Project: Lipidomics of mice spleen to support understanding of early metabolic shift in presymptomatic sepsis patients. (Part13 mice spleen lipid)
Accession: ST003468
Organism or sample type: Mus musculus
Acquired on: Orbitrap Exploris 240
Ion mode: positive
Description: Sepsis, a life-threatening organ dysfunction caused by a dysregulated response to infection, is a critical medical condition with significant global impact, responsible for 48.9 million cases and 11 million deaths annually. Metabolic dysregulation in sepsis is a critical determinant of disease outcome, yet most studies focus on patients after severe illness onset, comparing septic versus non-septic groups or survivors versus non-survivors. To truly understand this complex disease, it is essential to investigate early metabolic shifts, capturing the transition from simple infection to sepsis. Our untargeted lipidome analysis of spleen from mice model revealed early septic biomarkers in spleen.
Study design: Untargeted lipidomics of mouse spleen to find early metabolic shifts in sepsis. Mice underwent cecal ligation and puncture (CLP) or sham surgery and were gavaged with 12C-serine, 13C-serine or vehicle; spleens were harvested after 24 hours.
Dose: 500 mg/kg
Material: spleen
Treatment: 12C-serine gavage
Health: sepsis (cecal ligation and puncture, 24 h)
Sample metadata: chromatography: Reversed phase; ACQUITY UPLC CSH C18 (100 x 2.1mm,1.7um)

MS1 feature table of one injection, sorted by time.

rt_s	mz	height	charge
798	773.654	1.9e6	1
798	796.585	1.0e6	-
798	389.397	7.8e5	-
798	780.908	7.8e5	-
798	775.909	7.7e5	3
798	819.603	7.4e5	-
798	748.550	5.9e5	-
798	810.721	5.8e5	-
798	777.251	5.7e5	-
798	857.634	5.7e5	-
798	772.682	5.4e5	-
798	825.231	5.3e5	-
798	927.688	4.8e5	-
798	767.787	4.6e5	-
798	1297.344	4.6e5	1
798	761.340	4.6e5	-
798	792.461	4.3e5	-
798	779.019	4.2e5	-
798	894.660	4.0e5	-
798	856.004	4.0e5	-
798	843.499	4.0e5	-
798	769.677	3.9e5	-
798	977.716	3.8e5	-
798	839.743	3.7e5	-
798	823.107	3.5e5	-
798	786.707	3.3e5	-
798	1154.853	3.1e5	-
798	822.602	1.0e6	1
798	827.109	8.4e5	-
798	759.562	7.2e5	-
798	785.078	6.0e5	2
798	845.120	5.5e5	-
798	780.798	5.3e5	-
798	819.485	5.2e5	-
798	812.223	5.1e5	-
798	780.685	5.1e5	-
798	792.085	5.0e5	2
798	810.473	5.0e5	-
798	814.100	4.9e5	-
798	764.674	4.8e5	-
